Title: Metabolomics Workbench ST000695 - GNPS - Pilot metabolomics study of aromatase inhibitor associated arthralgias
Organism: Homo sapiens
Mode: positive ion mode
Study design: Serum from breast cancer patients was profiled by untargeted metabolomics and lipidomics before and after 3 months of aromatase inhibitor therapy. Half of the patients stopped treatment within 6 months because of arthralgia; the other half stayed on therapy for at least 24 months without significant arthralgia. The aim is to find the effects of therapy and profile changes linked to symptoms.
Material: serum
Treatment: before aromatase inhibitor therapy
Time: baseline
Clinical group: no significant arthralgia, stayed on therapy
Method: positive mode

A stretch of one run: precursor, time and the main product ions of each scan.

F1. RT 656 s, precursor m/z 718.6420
s (over 30%): 369.3521,718.6472
m (5 to 30%): 397.3829
w (up to 5%): 161.1339

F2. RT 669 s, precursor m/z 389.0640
s (over 30%): 195.0359
m (5 to 30%): 116.9681,371.0537,389.0648
w (up to 5%): 134.9785

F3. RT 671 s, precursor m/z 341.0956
s (over 30%): 259.0682,341.0948
m (5 to 30%): 147.0963,152.0611,215.0193,247.0693,280.9248,280.9851,296.3040
w (up to 5%): 59.0627

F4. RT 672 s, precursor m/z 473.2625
s (over 30%): 195.0346,237.0815,473.2634
m (5 to 30%): 59.0622,116.9676,134.9762,279.0920
w (up to 5%): 152.9938

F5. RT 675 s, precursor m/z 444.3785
s (over 30%): 59.0624,427.3077,444.3779
m (5 to 30%): 165.0910,185.1153,250.1770,315.1842,347.3107,384.2127,427.3790

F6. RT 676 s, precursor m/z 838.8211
s (over 30%): 565.5527
m (5 to 30%): 537.5190,551.5021,579.5334,593.5787,626.9970,773.5350,791.5488,821.7922
w (up to 5%): 761.5070

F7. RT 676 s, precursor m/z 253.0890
s (over 30%): 59.0631,116.9681,195.0361
m (5 to 30%): 134.9788,253.0897
w (up to 5%): 88.9377,114.9522,152.9897

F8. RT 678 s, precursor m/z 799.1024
s (over 30%): 217.0178,411.0446
m (5 to 30%): 605.0729,799.1008
w (up to 5%): 393.0346,587.0602

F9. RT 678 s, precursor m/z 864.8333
s (over 30%): 565.5522,591.5693
m (5 to 30%): 563.5368,577.5164,579.5373,593.5844,605.5511,847.8097
w (up to 5%): 782.5619,806.5516

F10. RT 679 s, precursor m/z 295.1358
s (over 30%): 116.9680,195.0358,237.0830
m (5 to 30%): 134.9781
w (up to 5%): 295.1362

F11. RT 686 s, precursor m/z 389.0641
s (over 30%): 195.0360
m (5 to 30%): 116.9682,371.0535,389.0640
w (up to 5%): 134.9783

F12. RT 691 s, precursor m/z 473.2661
s (over 30%): 195.0365,237.0829,473.2634
m (5 to 30%): 59.0636,116.9681,279.0909,388.2047
w (up to 5%): 134.9795,413.2009,414.9735
